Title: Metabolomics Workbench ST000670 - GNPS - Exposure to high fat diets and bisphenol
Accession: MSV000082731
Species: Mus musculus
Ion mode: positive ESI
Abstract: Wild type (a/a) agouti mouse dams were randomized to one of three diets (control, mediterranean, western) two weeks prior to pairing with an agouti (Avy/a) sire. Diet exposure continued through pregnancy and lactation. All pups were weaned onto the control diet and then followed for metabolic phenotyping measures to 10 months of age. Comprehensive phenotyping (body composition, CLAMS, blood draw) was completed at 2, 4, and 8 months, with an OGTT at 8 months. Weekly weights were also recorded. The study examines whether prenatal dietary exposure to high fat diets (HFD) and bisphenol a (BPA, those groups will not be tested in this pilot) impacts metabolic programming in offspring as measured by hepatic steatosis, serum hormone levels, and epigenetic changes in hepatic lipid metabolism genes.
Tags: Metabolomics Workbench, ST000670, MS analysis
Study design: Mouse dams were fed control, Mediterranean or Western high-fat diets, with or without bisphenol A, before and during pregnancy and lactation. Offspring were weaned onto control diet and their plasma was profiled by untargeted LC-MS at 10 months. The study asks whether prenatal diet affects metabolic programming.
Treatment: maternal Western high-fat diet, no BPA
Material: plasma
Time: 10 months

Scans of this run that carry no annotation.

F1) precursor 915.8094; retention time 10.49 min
-----
[915.8177,15]
[879.7460,19]
[614.8971,3]
[613.8946,29]
[612.8890,83]
[611.8823,100]
[610.8755,20]
-----

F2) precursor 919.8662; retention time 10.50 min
-----
[919.8626,6]
[916.3434,6]
[615.9017,45]
[614.8986,100]
[613.8943,45]
[612.8876,11]
[611.8807,10]
-----

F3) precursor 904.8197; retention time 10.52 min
-----
[904.8189,100]
[887.7911,6]
[883.7726,8]
[627.5357,7]
[607.5479,5]
[606.5453,8]
[605.5386,15]
[604.5308,15]
[603.5331,83]
[602.5179,6]
[601.5192,91]
[599.5045,19]
[577.5182,7]
[265.2507,3]
-----

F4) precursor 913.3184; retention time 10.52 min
-----
[913.3252,100]
[905.7587,9]
[904.8157,28]
[887.7899,3]
[612.8851,7]
[611.8809,13]
[610.8754,20]
[609.8678,24]
[608.8622,20]
[606.5464,5]
[605.5370,7]
[604.5298,8]
[603.5289,7]
[601.5208,3]
-----

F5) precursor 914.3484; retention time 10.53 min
-----
[904.8169,4]
[895.8691,3]
[614.8973,3]
[613.8907,18]
[612.8869,40]
[611.8815,73]
[610.8746,100]
[609.8690,85]
[608.8620,26]
[607.8553,2]
[592.5427,3]
[591.5354,3]
-----

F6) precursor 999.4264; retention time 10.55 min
-----
[999.4289,11]
[985.4202,6]
[984.8989,100]
[984.8057,36]
[970.8749,2]
[88.1122,2]
-----

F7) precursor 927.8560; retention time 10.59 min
-----
[910.7982,100]
[892.7872,11]
[654.5566,58]
[653.5526,22]
[630.5560,32]
[629.5528,15]
[628.5412,96]
[627.5370,44]
[604.5407,66]
[603.5371,35]
[602.5249,16]
[600.5084,11]
[578.5249,61]
[577.5211,38]
-----

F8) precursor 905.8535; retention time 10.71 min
-----
[888.8011,15]
[881.7579,64]
[632.5641,13]
[631.5579,10]
[608.5633,27]
[607.5586,30]
[606.5469,88]
[605.5423,100]
[604.5363,73]
[603.5287,38]
[602.5225,14]
[578.5179,6]
[577.5117,6]
[576.5059,9]
-----

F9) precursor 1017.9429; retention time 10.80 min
-----
[1017.9387,100]
[933.7877,29]
[737.6931,2]
[649.5912,1]
[647.5778,1]
[369.3515,47]
-----

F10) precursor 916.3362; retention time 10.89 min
-----
[916.3421,100]
[898.8984,2]
[860.8079,7]
[843.7839,2]
[619.5671,2]
[617.5530,4]
[613.8926,13]
[612.8864,35]
[611.8791,40]
[610.8730,3]
[601.5193,5]
[587.5402,2]
[563.5411,10]
[561.5259,7]
-----

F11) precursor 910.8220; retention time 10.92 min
-----
[907.8837,3]
[904.8358,69]
[893.7979,3]
[887.7968,3]
[637.5564,4]
[631.5682,58]
[607.5670,54]
[605.5513,100]
[603.5359,71]
[580.5420,3]
[579.5367,4]
[577.5236,19]
[575.5032,41]
[565.5563,22]
-----

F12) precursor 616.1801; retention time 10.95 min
-----
[616.1766,100]
[614.2368,3]
[557.1669,11]
[492.4058,62]
[492.3263,4]
[478.3913,38]
[475.2988,11]
[419.2354,3]
[391.2877,2]
[363.1658,6]
[325.2219,2]
[307.1089,4]
[251.0480,4]
[102.1261,2]
-----

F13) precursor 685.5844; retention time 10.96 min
-----
[685.5867,12]
[680.6346,24]
[663.4565,4]
[651.6113,5]
[616.1815,3]
[607.3787,2]
[495.2636,3]
[383.3672,100]
[369.3492,3]
[301.2855,2]
[243.2103,2]
[161.1306,2]
-----

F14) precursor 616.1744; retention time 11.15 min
-----
[616.1757,100]
[557.1651,17]
[436.3519,11]
[436.2541,3]
[419.3699,3]
[391.2888,31]
[391.2635,3]
[279.1590,13]
[209.0870,3]
[191.0712,3]
[167.0318,6]
[159.1281,1]
[149.0237,33]
-----

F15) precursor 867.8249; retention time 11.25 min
-----
[867.8243,100]
[864.8353,3]
[864.7979,3]
[594.5814,4]
[593.5796,6]
[592.5764,3]
[591.5714,18]
[580.5391,69]
[579.5355,32]
[577.5189,6]
[568.5641,5]
[567.5623,6]
[566.5588,4]
[565.5560,23]
-----

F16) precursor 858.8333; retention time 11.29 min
-----
[858.8262,91]
[843.7763,100]
[843.6430,2]
[841.8006,6]
[838.8040,18]
[838.6211,2]
[591.5711,6]
[587.5279,3]
[565.5544,25]
[563.5660,3]
[561.5610,34]
[559.5451,29]
[551.5069,3]
[537.5230,3]
-----

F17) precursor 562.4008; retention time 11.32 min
-----
[562.4062,17]
[482.3929,3]
[465.3965,4]
[397.3832,100]
[397.3047,6]
[261.2561,3]
[257.2227,5]
[243.2149,3]
[229.1960,8]
[203.1763,3]
[201.1661,4]
[189.1639,4]
[161.1307,7]
[88.1113,12]
-----

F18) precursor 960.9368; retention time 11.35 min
-----
[957.8932,6]
[957.8176,4]
[943.8694,4]
[687.6281,21]
[663.6275,11]
[661.6132,100]
[659.5966,9]
[633.5807,17]
[631.5662,17]
[605.5490,7]
[603.5347,41]
[577.5186,15]
[575.5015,7]
-----

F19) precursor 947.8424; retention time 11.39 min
-----
[947.8431,100]
[944.7935,1]
[942.8856,13]
[934.8891,1]
[925.8585,5]
[669.6187,1]
[647.6357,1]
[645.6176,16]
[643.6039,3]
[619.6010,1]
[601.5190,1]
[599.5039,2]
-----

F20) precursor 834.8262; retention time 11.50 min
-----
[834.8301,64]
[782.5684,100]
[563.5742,3]
[561.5596,50]
[535.5464,36]
[429.3727,2]
[184.0729,11]
-----

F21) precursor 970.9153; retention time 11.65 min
-----
[970.9142,68]
[953.8890,13]
[949.8587,100]
[673.6499,42]
[671.6340,27]
[647.6370,2]
[643.6015,4]
[601.5179,7]
-----

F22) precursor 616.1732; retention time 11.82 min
-----
[616.1774,100]
[614.2111,1]
[599.4395,1]
[598.1613,1]
[557.1635,14]
[543.1511,1]
[498.1489,2]
[429.3730,13]
[429.2396,1]
[165.0903,2]
-----

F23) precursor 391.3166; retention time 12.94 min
-----
[279.1595,5]
[167.0338,12]
[149.0235,100]
[71.0866,2]
-----

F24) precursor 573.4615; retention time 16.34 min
-----
[573.4666,100]
[556.3444,1]
[538.4943,2]
[513.2441,6]
[513.1777,2]
[471.1923,5]
[415.2596,2]
[413.2675,1]
[412.3527,1]
[384.3193,1]
[356.2893,3]
[59.0865,1]
[59.0618,27]
-----
